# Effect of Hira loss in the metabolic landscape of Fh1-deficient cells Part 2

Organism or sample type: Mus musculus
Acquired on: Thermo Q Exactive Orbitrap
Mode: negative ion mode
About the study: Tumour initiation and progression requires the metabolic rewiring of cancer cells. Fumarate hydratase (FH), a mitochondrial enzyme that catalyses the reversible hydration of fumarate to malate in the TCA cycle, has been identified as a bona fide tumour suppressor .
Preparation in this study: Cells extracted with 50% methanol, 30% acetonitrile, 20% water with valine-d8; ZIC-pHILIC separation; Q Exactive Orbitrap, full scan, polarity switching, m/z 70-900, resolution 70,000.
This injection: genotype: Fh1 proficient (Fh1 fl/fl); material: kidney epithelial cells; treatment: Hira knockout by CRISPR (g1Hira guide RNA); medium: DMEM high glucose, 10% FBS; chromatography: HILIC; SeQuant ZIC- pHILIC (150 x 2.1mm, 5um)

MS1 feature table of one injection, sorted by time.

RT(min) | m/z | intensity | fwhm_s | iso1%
5.25 | 244.119 | 9.6e4 | 48 | -
5.25 | 866.316 | 8.0e4 | 16 | 64
5.25 | 411.090 | 7.2e4 | 34 | -
5.27 | 155.046 | 1.7e5 | 32 | -
5.27 | 225.056 | 1.5e5 | 26 | -
5.27 | 323.042 | 1.2e5 | 18 | -
5.27 | 655.228 | 1.0e5 | 15 | -
5.27 | 204.080 | 8.7e4 | 18 | -
5.27 | 301.060 | 7.8e4 | 16 | -
5.30 | 429.155 | 7.7e5 | 15 | 24
5.30 | 225.065 | 5.7e5 | 23 | 14
5.30 | 102.064 | 5.6e5 | 81 | -
5.30 | 407.173 | 4.7e5 | 13 | 25
5.30 | 640.243 | 3.9e5 | 15 | 33
5.30 | 377.048 | 2.5e5 | 14 | 23
5.30 | 625.259 | 2.3e5 | 23 | 31
5.30 | 222.098 | 1.2e5 | 18 | -
5.30 | 851.332 | 1.1e5 | 18 | 43
5.30 | 255.110 | 9.0e4 | 19 | -
5.32 | 116.051 | 1.5e5 | 19 | -
5.32 | 226.084 | 1.2e5 | 23 | -
5.32 | 424.173 | 1.1e5 | 15 | -
5.32 | 273.077 | 7.2e4 | 37 | -
5.34 | 85.030 | 5.9e5 | 25 | -
5.34 | 306.077 | 2.1e5 | 29 | -
5.34 | 137.036 | 2.1e5 | 35 | -
5.34 | 308.058 | 1.8e5 | 210 | -
5.34 | 451.137 | 1.1e5 | 20 | 31
5.34 | 215.068 | 7.8e4 | 26 | -
5.34 | 285.094 | 7.7e4 | 19 | -
5.36 | 115.040 | 5.1e5 | 159 | -
5.36 | 80.965 | 3.0e5 | 100 | -
5.36 | 219.187 | 1.2e5 | 140 | -
5.36 | 288.060 | 9.3e4 | 18 | -
5.36 | 414.109 | 8.0e4 | 30 | -
5.38 | 265.057 | 1.4e5 | 24 | -
5.40 | 392.127 | 2.0e5 | 30 | 21
5.40 | 274.105 | 1.9e5 | 33 | -
5.40 | 534.130 | 9.0e4 | 24 | -
5.46 | 157.025 | 7.3e5 | 23 | 6
5.46 | 98.025 | 6.5e5 | 13 | -
5.46 | 87.009 | 4.1e5 | 29 | -
5.48 | 113.036 | 3.6e5 | 24 | -
5.51 | 117.019 | 4.3e5 | 11 | -
5.55 | 85.030 | 5.4e5 | 22 | -
5.59 | 242.078 | 1.1e5 | 18 | -
5.59 | 389.159 | 1.0e5 | 23 | -
5.61 | 180.034 | 6.0e5 | 23 | 6
5.63 | 130.087 | 8.9e5 | 14 | -
5.63 | 73.030 | 8.9e5 | 18 | -
5.65 | 98.025 | 6.7e5 | 11 | -
5.67 | 281.112 | 7.2e4 | 28 | -
5.70 | 259.130 | 7.9e5 | 40 | 12
5.70 | 87.009 | 4.1e5 | 14 | -
5.70 | 290.030 | 8.7e4 | 49 | -
5.78 | 73.030 | 9.1e5 | 9 | -
5.78 | 146.082 | 3.3e5 | 23 | -
5.78 | 312.012 | 1.1e5 | 50 | -
5.78 | 458.215 | 7.9e4 | 43 | -
5.89 | 390.189 | 1.6e5 | 29 | 10
5.91 | 117.075 | 7.3e5 | 8 | -
5.91 | 116.080 | 2.6e5 | 4 | -
5.93 | 73.030 | 8.8e5 | 11 | -
5.93 | 85.030 | 5.9e5 | 32 | -
5.93 | 283.078 | 2.3e5 | 37 | -
5.93 | 164.093 | 2.1e5 | 13 | -
5.93 | 152.996 | 1.8e5 | 28 | -
5.93 | 173.057 | 1.7e5 | 27 | -
5.93 | 120.046 | 1.2e5 | 193 | -
5.95 | 98.025 | 6.8e5 | 28 | -
5.95 | 116.066 | 1.1e5 | 13 | -
5.95 | 108.022 | 7.1e4 | 93 | -
5.97 | 105.019 | 4.0e5 | 6 | -
5.97 | 116.080 | 2.9e5 | 9 | -
5.97 | 100.986 | 2.3e5 | 166 | -
5.97 | 144.067 | 9.9e4 | 58 | -
5.97 | 76.970 | 8.8e4 | 134 | -
5.99 | 256.060 | 8.9e4 | 24 | -
5.99 | 222.098 | 8.3e4 | 16 | -
6.03 | 116.076 | 1.4e5 | 16 | -
6.03 | 227.072 | 1.1e5 | 173 | -
6.03 | 244.171 | 9.6e4 | 20 | -
6.03 | 144.030 | 8.5e4 | 40 | -
6.03 | 325.156 | 7.5e4 | 37 | -
6.05 | 467.184 | 1.2e5 | 26 | -
6.05 | 403.184 | 1.1e5 | 16 | -
6.05 | 300.120 | 6.8e4 | 16 | -
6.07 | 233.078 | 3.8e5 | 19 | 11
6.07 | 381.204 | 2.5e5 | 39 | -
6.07 | 269.055 | 1.2e5 | 11 | -
6.07 | 260.129 | 1.1e5 | 35 | -
6.07 | 117.069 | 1.1e5 | 19 | -
6.07 | 328.156 | 1.0e5 | 21 | -
6.07 | 342.135 | 9.6e4 | 26 | -
6.07 | 96.978 | 7.8e4 | 105 | -
6.10 | 238.109 | 4.3e5 | 174 | -
6.10 | 296.074 | 3.1e5 | 18 | -
6.10 | 175.072 | 2.7e5 | 47 | -
6.10 | 143.046 | 2.5e5 | 18 | -
6.10 | 250.037 | 2.2e5 | 91 | -
